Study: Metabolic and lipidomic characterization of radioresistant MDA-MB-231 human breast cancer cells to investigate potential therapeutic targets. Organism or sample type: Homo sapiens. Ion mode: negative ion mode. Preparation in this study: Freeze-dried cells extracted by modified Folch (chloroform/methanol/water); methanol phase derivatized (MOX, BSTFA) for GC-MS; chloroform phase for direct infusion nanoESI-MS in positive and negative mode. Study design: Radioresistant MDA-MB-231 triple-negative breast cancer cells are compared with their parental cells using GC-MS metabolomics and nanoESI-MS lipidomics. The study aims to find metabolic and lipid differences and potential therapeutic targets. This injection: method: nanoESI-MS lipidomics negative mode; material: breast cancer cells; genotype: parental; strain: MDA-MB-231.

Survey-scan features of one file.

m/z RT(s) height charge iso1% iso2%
581.3 100 2.7e3 - - -
606.9 100 5.3e3 - - -
613.1 100 5.0e3 - - -
632.9 100 4.1e3 1 66 -
557.7 100 3.4e3 - - -
836.9 100 3.0e3 - - -
619.1 100 2.3e3 - - -
595.3 100 5.7e3 - - -
1067.3 100 3.6e3 - - -
757.7 100 3.4e3 - - -
819.4 100 3.2e3 - - -
812.4 100 2.9e3 - - -
595.7 100 2.7e3 - - -
617.6 100 2.6e3 - - -
633.4 100 2.5e3 - - -
548.1 100 2.4e3 - - -
1012.4 100 2.4e3 - - -
611.2 101 5.6e3 - - -
592.1 101 4.0e3 - - -
510.3 101 3.7e3 - - -
889.7 101 3.6e3 - - -
630.9 101 3.3e3 - - -
719.6 101 3.2e3 1 50 -
861.8 101 3.0e3 - - -
549.2 101 2.6e3 - - -
634.4 101 2.6e3 1 58 -
721.6 101 2.3e3 - - -
512.2 101 3.9e3 - - -
550.1 101 3.2e3 - - -
1067.4 101 2.7e3 - - -
579.2 101 2.6e3 - - -
785.2 101 6.4e3 - - -
534.4 101 5.9e3 - - -
776.6 101 3.6e3 - - -
567.7 101 3.3e3 - - -
722.8 101 2.6e3 - - -
610.2 101 6.3e3 - - -
607.0 101 5.5e3 - - -
818.5 101 5.0e3 1 64 -
1040.5 101 3.8e3 - - -
834.4 101 3.6e3 - - -
810.5 101 3.6e3 - - -
749.6 101 3.1e3 - - -
814.4 101 2.6e3 - - -
617.4 101 2.5e3 - - -
804.5 101 2.4e3 - - -
890.7 101 2.3e3 - - -
778.6 101 2.3e3 - - -
747.7 101 4.7e3 - - -
551.3 101 3.3e3 - - -
1062.6 101 2.9e3 - - -
578.9 101 2.7e3 - - -
815.6 101 2.4e3 - - -
886.6 101 5.3e3 - - -
567.1 101 5.1e3 - - -
718.6 101 4.7e3 - - -
806.5 101 4.6e3 - - -
864.6 101 3.5e3 - - -
1088.0 101 3.3e3 1 54 -
1088.7 101 2.9e3 - - -
507.1 101 2.8e3 - - -
616.9 101 2.7e3 - - -
888.6 101 4.8e3 - - -
511.4 101 4.3e3 - - -
615.2 101 3.4e3 - - -
613.5 101 3.4e3 - - -
616.6 101 3.3e3 - - -
762.9 101 2.6e3 - - -
512.2 101 2.4e3 - - -
580.1 101 3.4e3 - - -
1066.8 101 3.2e3 - - -
569.2 101 2.8e3 - - -
783.4 101 2.7e3 - - -
759.3 102 5.4e3 - - -
748.7 102 5.2e3 - - -
578.2 102 4.2e3 - - -
539.7 102 3.5e3 - - -
719.5 102 3.0e3 - - -
567.3 102 4.4e3 - - -
636.1 102 2.6e3 - - -
811.1 102 2.5e3 - - -
1062.7 102 2.7e3 - - -
1085.7 102 2.6e3 1 64 -
1069.8 102 2.5e3 1 61 -
605.9 102 2.4e3 - - -
616.1 102 6.1e3 - - -
809.7 102 4.1e3 - - -
596.4 102 4.0e3 - - -
633.0 102 3.3e3 - - -
1069.2 102 2.7e3 - - -
642.2 102 2.6e3 - - -
1040.0 102 2.5e3 - - -
719.7 102 2.5e3 1 68 -
830.5 102 2.3e3 - - -
807.3 102 6.0e3 - - -
511.1 102 5.4e3 - - -
540.2 102 3.6e3 - - -
716.5 102 2.4e3 - - -
766.7 102 2.4e3 - - -
886.6 102 5.0e3 - - -
1040.7 102 3.7e3 - - -
1039.8 102 3.2e3 - - -
510.1 102 3.0e3 - - -
612.2 102 5.2e3 - - -
594.8 102 3.7e3 - - -
549.2 102 3.1e3 - - -
1067.8 102 3.0e3 - - -
550.3 102 2.9e3 - - -
883.6 102 2.7e3 - - -
791.5 102 2.5e3 - - -
844.5 102 2.3e3 - - -
775.6 102 3.3e3 - - -
607.3 103 6.0e3 - - -
557.0 103 5.4e3 - - -
590.1 103 3.8e3 - - -
631.0 103 3.3e3 - - -
748.2 103 2.9e3 - - -
637.3 103 2.5e3 - - -
622.3 103 2.4e3 - - -
609.4 103 6.1e3 - - -
580.8 103 3.5e3 - - -
632.1 103 3.3e3 - - -
567.5 103 3.2e3 - - -
587.5 103 5.3e3 - - -
762.4 103 3.6e3 1 63 -
790.1 103 3.2e3 - - -
773.7 103 2.6e3 - - -
750.6 103 2.5e3 - - -
873.6 103 2.5e3 - - -
540.5 103 2.5e3 - - -
509.0 103 6.2e3 - - -
595.2 103 5.8e3 - - -
809.0 103 4.3e3 - - -
757.9 103 4.3e3 - - -
596.7 103 3.6e3 - - -
818.6 103 3.4e3 - - -
835.2 103 3.2e3 - - -
812.5 103 2.9e3 - - -
805.1 103 2.6e3 - - -
762.7 103 2.4e3 - - -
887.8 103 5.8e3 - - -
640.1 103 3.5e3 1 62 -
1041.2 103 2.8e3 - - -
598.8 103 2.5e3 - - -
591.0 103 3.8e3 - - -
863.3 103 3.6e3 - - -
510.6 103 3.0e3 - - -
718.6 103 4.7e3 - - -
1066.5 103 4.0e3 - - -
864.6 103 3.7e3 - - -
510.3 103 3.4e3 - - -
722.6 103 3.1e3 - - -
632.1 103 3.0e3 - - -
1038.7 103 2.7e3 - - -
507.2 103 2.7e3 - - -
1039.1 103 2.5e3 - - -
583.7 103 6.3e3 - - -
609.4 103 5.8e3 - - -
538.4 103 5.0e3 - - -
598.3 103 2.5e3 - - -
744.6 103 2.4e3 1 54 -
548.2 104 2.9e3 - - -
862.6 104 2.6e3 - - -
1014.4 104 2.4e3 - - -
1087.4 104 2.3e3 - - -
791.7 104 2.3e3 - - -
588.8 104 3.8e3 - - -
552.1 104 3.4e3 - - -
719.6 104 3.1e3 - - -
762.1 104 2.7e3 - - -
832.7 104 2.6e3 - - -
857.6 104 2.5e3 1 79 -
558.3 104 5.0e3 - - -
808.7 104 4.7e3 - - -
567.6 104 3.7e3 - - -
580.2 104 3.7e3 - - -
1037.7 104 2.4e3 - - -
631.1 104 2.3e3 - - -
595.0 104 4.6e3 - - -
639.9 104 2.8e3 - - -
593.5 104 2.5e3 - - -
863.6 104 6.1e3 - - -
748.5 104 4.7e3 - - -
861.6 104 4.7e3 1 63 -
818.4 104 4.3e3 - - -
820.4 104 2.8e3 - - -
615.7 104 4.1e3 - - -
592.1 104 3.9e3 - - -
598.2 104 2.7e3 - - -
1088.2 104 2.4e3 - - -
578.1 105 4.8e3 - - -
833.6 105 3.5e3 - - -
883.6 105 3.3e3 - - -
533.4 105 3.2e3 - - -
776.6 105 2.9e3 - - -
556.3 105 2.9e3 - - -
581.8 105 2.7e3 - - -
806.0 105 2.4e3 - - -
811.5 105 2.3e3 - - -
747.7 105 6.3e3 - - -
